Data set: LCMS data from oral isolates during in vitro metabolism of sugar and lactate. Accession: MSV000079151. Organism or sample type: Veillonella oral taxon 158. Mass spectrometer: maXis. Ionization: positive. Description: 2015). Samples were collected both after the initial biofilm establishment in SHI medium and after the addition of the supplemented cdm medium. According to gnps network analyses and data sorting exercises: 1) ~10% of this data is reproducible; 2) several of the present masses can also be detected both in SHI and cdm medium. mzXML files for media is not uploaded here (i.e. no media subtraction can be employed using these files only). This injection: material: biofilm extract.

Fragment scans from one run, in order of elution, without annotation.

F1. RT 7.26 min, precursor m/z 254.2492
mz = 100.072 | int = 12
mz = 101.950 | int = 13
mz = 105.030 | int = 12
mz = 111.080 | int = 9
mz = 133.085 | int = 12
mz = 146.992 | int = 9
mz = 150.937 | int = 9
mz = 155.008 | int = 10
mz = 160.031 | int = 16
mz = 162.038 | int = 15
mz = 175.147 | int = 8
mz = 200.059 | int = 14
mz = 204.088 | int = 15
mz = 206.998 | int = 11
mz = 209.070 | int = 9
mz = 209.912 | int = 11
mz = 210.910 | int = 10
mz = 212.947 | int = 10
mz = 213.063 | int = 16
mz = 213.095 | int = 10
mz = 213.162 | int = 12
mz = 221.094 | int = 13
mz = 222.072 | int = 16
mz = 229.072 | int = 6
mz = 230.946 | int = 9
mz = 235.166 | int = 9
mz = 237.182 | int = 12
mz = 238.265 | int = 16
mz = 252.043 | int = 10
mz = 254.246 | int = 100

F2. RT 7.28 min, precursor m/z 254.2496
mz = 97.991 | int = 5
mz = 100.078 | int = 18
mz = 105.019 | int = 6
mz = 107.046 | int = 6
mz = 111.082 | int = 7
mz = 114.920 | int = 7
mz = 115.037 | int = 7
mz = 128.984 | int = 7
mz = 142.120 | int = 7
mz = 143.031 | int = 7
mz = 155.941 | int = 8
mz = 158.932 | int = 4
mz = 168.000 | int = 5
mz = 168.034 | int = 8
mz = 175.018 | int = 7
mz = 179.918 | int = 7
mz = 183.079 | int = 4
mz = 187.034 | int = 8
mz = 188.018 | int = 6
mz = 195.145 | int = 9
mz = 197.926 | int = 7
mz = 203.173 | int = 7
mz = 204.099 | int = 6
mz = 206.935 | int = 6
mz = 207.007 | int = 5
mz = 209.191 | int = 9
mz = 212.938 | int = 5
mz = 218.851 | int = 4
mz = 219.175 | int = 5
mz = 219.989 | int = 8
mz = 220.080 | int = 5
mz = 234.017 | int = 7
mz = 235.047 | int = 7
mz = 252.040 | int = 5
mz = 252.131 | int = 7
mz = 254.248 | int = 100

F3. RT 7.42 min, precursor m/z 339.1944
mz = 116.056 | int = 14
mz = 128.136 | int = 16
mz = 133.064 | int = 17
mz = 135.048 | int = 16
mz = 135.087 | int = 13
mz = 147.081 | int = 12
mz = 188.931 | int = 11
mz = 193.117 | int = 14
mz = 211.116 | int = 13
mz = 213.159 | int = 14
mz = 217.153 | int = 9
mz = 220.964 | int = 14
mz = 231.083 | int = 12
mz = 240.198 | int = 12
mz = 244.035 | int = 15
mz = 244.950 | int = 12
mz = 252.071 | int = 15
mz = 258.946 | int = 13
mz = 271.918 | int = 16
mz = 272.992 | int = 10
mz = 281.157 | int = 12
mz = 283.066 | int = 15
mz = 285.129 | int = 10
mz = 286.101 | int = 9
mz = 287.189 | int = 12
mz = 295.129 | int = 15
mz = 296.190 | int = 13
mz = 311.034 | int = 12
mz = 313.052 | int = 12
mz = 319.191 | int = 10
mz = 321.317 | int = 12
mz = 323.107 | int = 11
mz = 337.106 | int = 13
mz = 337.270 | int = 32
mz = 337.326 | int = 10
mz = 339.193 | int = 100

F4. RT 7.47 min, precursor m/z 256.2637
mz = 97.098 | int = 11
mz = 112.989 | int = 10
mz = 130.890 | int = 10
mz = 135.115 | int = 8
mz = 136.047 | int = 14
mz = 148.924 | int = 8
mz = 154.078 | int = 12
mz = 158.121 | int = 11
mz = 159.106 | int = 8
mz = 167.019 | int = 12
mz = 168.982 | int = 10
mz = 170.961 | int = 9
mz = 172.921 | int = 12
mz = 177.086 | int = 10
mz = 182.915 | int = 9
mz = 185.018 | int = 10
mz = 187.032 | int = 13
mz = 197.123 | int = 7
mz = 198.223 | int = 11
mz = 199.030 | int = 9
mz = 199.143 | int = 10
mz = 204.979 | int = 11
mz = 209.048 | int = 12
mz = 209.993 | int = 12
mz = 213.918 | int = 6
mz = 214.936 | int = 12
mz = 217.038 | int = 12
mz = 217.115 | int = 10
mz = 219.214 | int = 10
mz = 222.040 | int = 15
mz = 226.957 | int = 9
mz = 237.127 | int = 10
mz = 237.185 | int = 6
mz = 239.145 | int = 10
mz = 251.087 | int = 11
mz = 256.260 | int = 100

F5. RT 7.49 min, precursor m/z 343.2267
mz = 167.109 | int = 59
mz = 175.992 | int = 47
mz = 177.126 | int = 44
mz = 184.955 | int = 47
mz = 188.111 | int = 43
mz = 191.137 | int = 49
mz = 207.090 | int = 28
mz = 210.007 | int = 48
mz = 212.930 | int = 38
mz = 220.175 | int = 34
mz = 233.972 | int = 29
mz = 234.877 | int = 32
mz = 254.917 | int = 39
mz = 267.925 | int = 46
mz = 276.191 | int = 29
mz = 276.955 | int = 52
mz = 279.861 | int = 36
mz = 283.177 | int = 41
mz = 285.181 | int = 100
mz = 286.185 | int = 51
mz = 287.193 | int = 38
mz = 290.138 | int = 46
mz = 294.967 | int = 41
mz = 299.900 | int = 34
mz = 301.184 | int = 35
mz = 302.969 | int = 57
mz = 303.152 | int = 45
mz = 305.218 | int = 37
mz = 318.868 | int = 31
mz = 322.106 | int = 36
mz = 323.218 | int = 48
mz = 326.248 | int = 42
mz = 328.319 | int = 42
mz = 341.081 | int = 34
mz = 341.168 | int = 37
mz = 341.212 | int = 99

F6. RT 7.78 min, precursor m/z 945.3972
mz = 200.093 | int = 9
mz = 247.023 | int = 10
mz = 275.008 | int = 10
mz = 322.275 | int = 9
mz = 325.179 | int = 12
mz = 327.176 | int = 9
mz = 327.241 | int = 10
mz = 345.171 | int = 9
mz = 355.189 | int = 13
mz = 375.188 | int = 11
mz = 385.148 | int = 9
mz = 386.148 | int = 9
mz = 398.888 | int = 9
mz = 465.741 | int = 12
mz = 513.186 | int = 13
mz = 539.226 | int = 8
mz = 557.201 | int = 12
mz = 557.232 | int = 24
mz = 558.217 | int = 9
mz = 559.204 | int = 9
mz = 580.981 | int = 9
mz = 583.243 | int = 10
mz = 618.886 | int = 10
mz = 623.966 | int = 9
mz = 644.003 | int = 19
mz = 645.010 | int = 15
mz = 674.912 | int = 11
mz = 723.246 | int = 9
mz = 729.289 | int = 16
mz = 730.307 | int = 9
mz = 736.024 | int = 9
mz = 755.313 | int = 9
mz = 759.446 | int = 8
mz = 805.960 | int = 9
mz = 830.306 | int = 9
mz = 945.395 | int = 100

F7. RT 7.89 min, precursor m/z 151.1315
mz = 118.067 | int = 3
mz = 120.082 | int = 11
mz = 122.094 | int = 3
mz = 134.097 | int = 25
mz = 135.104 | int = 100
mz = 136.108 | int = 14
mz = 151.131 | int = 17

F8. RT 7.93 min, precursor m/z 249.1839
mz = 110.107 | int = 9
mz = 114.924 | int = 9
mz = 127.070 | int = 6
mz = 128.986 | int = 7
mz = 153.093 | int = 10
mz = 153.976 | int = 10
mz = 155.087 | int = 9
mz = 159.116 | int = 13
mz = 162.061 | int = 6
mz = 165.909 | int = 9
mz = 170.959 | int = 9
mz = 183.033 | int = 6
mz = 185.980 | int = 8
mz = 187.214 | int = 5
mz = 188.029 | int = 12
mz = 204.096 | int = 12
mz = 204.987 | int = 7
mz = 214.979 | int = 10
mz = 215.058 | int = 9
mz = 217.033 | int = 6
mz = 219.945 | int = 5
mz = 225.104 | int = 14
mz = 227.971 | int = 5
mz = 230.094 | int = 7
mz = 231.143 | int = 8
mz = 244.075 | int = 9
mz = 246.935 | int = 4
mz = 247.163 | int = 9
mz = 249.181 | int = 100

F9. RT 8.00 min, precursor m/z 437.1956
mz = 95.060 | int = 11
mz = 109.101 | int = 16
mz = 111.978 | int = 10
mz = 140.104 | int = 16
mz = 140.993 | int = 9
mz = 155.070 | int = 10
mz = 159.965 | int = 13
mz = 181.156 | int = 14
mz = 184.204 | int = 12
mz = 196.978 | int = 11
mz = 202.969 | int = 11
mz = 204.094 | int = 10
mz = 224.919 | int = 10
mz = 229.157 | int = 9
mz = 256.269 | int = 8
mz = 258.911 | int = 14
mz = 286.222 | int = 9
mz = 316.987 | int = 9
mz = 323.089 | int = 9
mz = 335.177 | int = 13
mz = 335.979 | int = 9
mz = 355.077 | int = 11
mz = 362.871 | int = 11
mz = 371.765 | int = 9
mz = 385.012 | int = 18
mz = 398.030 | int = 10
mz = 398.662 | int = 12
mz = 401.492 | int = 10
mz = 406.870 | int = 10
mz = 407.323 | int = 11
mz = 420.184 | int = 11
mz = 421.286 | int = 9
mz = 426.494 | int = 12
mz = 434.285 | int = 10
mz = 435.318 | int = 9
mz = 437.192 | int = 100

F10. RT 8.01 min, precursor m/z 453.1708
mz = 71.088 | int = 13
mz = 133.913 | int = 8
mz = 140.069 | int = 9
mz = 191.996 | int = 9
mz = 192.993 | int = 9
mz = 199.109 | int = 11
mz = 214.936 | int = 13
mz = 225.116 | int = 11
mz = 228.952 | int = 9
mz = 253.141 | int = 9
mz = 274.972 | int = 9
mz = 280.020 | int = 10
mz = 282.019 | int = 8
mz = 294.838 | int = 12
mz = 298.028 | int = 18
mz = 301.053 | int = 13
mz = 308.911 | int = 9
mz = 313.175 | int = 12
mz = 313.915 | int = 12
mz = 321.203 | int = 14
mz = 323.171 | int = 11
mz = 323.239 | int = 12
mz = 325.214 | int = 15
mz = 346.978 | int = 9
mz = 348.027 | int = 9
mz = 353.964 | int = 10
mz = 361.167 | int = 13
mz = 361.886 | int = 12
mz = 365.111 | int = 9
mz = 371.278 | int = 10
mz = 378.124 | int = 9
mz = 397.979 | int = 13
mz = 411.996 | int = 11
mz = 420.017 | int = 15
mz = 440.044 | int = 9
mz = 453.164 | int = 100

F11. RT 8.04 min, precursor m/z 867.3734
mz = 249.179 | int = 7
mz = 313.217 | int = 9
mz = 314.995 | int = 7
mz = 319.223 | int = 11
mz = 346.974 | int = 9
mz = 373.075 | int = 8
mz = 437.194 | int = 18
mz = 438.183 | int = 8
mz = 438.192 | int = 7
mz = 453.166 | int = 100
mz = 453.239 | int = 9
mz = 454.169 | int = 31
mz = 455.169 | int = 17
mz = 456.168 | int = 20
mz = 456.501 | int = 8
mz = 461.152 | int = 11
mz = 477.183 | int = 7
mz = 512.943 | int = 7
mz = 528.941 | int = 10
mz = 538.204 | int = 7
mz = 539.128 | int = 7
mz = 574.924 | int = 8
mz = 585.128 | int = 8
mz = 599.425 | int = 9
mz = 644.020 | int = 7
mz = 647.023 | int = 8
mz = 649.790 | int = 8
mz = 708.486 | int = 10
mz = 738.602 | int = 10
mz = 759.336 | int = 7
mz = 769.201 | int = 8
mz = 773.358 | int = 7
mz = 779.280 | int = 7
mz = 793.931 | int = 7
mz = 820.289 | int = 8
mz = 847.790 | int = 7

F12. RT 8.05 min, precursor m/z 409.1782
mz = 137.058 | int = 10
mz = 153.961 | int = 12
mz = 155.966 | int = 10
mz = 161.100 | int = 11
mz = 163.076 | int = 14
mz = 169.971 | int = 23
mz = 171.967 | int = 17
mz = 184.073 | int = 10
mz = 194.006 | int = 17
mz = 195.996 | int = 11
mz = 205.081 | int = 11
mz = 212.013 | int = 37
mz = 212.904 | int = 10
mz = 212.947 | int = 11
mz = 214.013 | int = 25
mz = 219.171 | int = 11
mz = 220.902 | int = 11
mz = 222.013 | int = 18
mz = 224.010 | int = 18
mz = 236.053 | int = 37
mz = 236.931 | int = 10
mz = 238.054 | int = 15
mz = 254.064 | int = 43
mz = 255.063 | int = 10
mz = 256.063 | int = 26
mz = 284.045 | int = 10
mz = 295.170 | int = 10
mz = 304.113 | int = 16
mz = 313.993 | int = 11
mz = 321.999 | int = 14
mz = 344.794 | int = 11
mz = 353.960 | int = 10
mz = 360.996 | int = 10
mz = 362.958 | int = 11
mz = 407.223 | int = 10
mz = 409.177 | int = 100
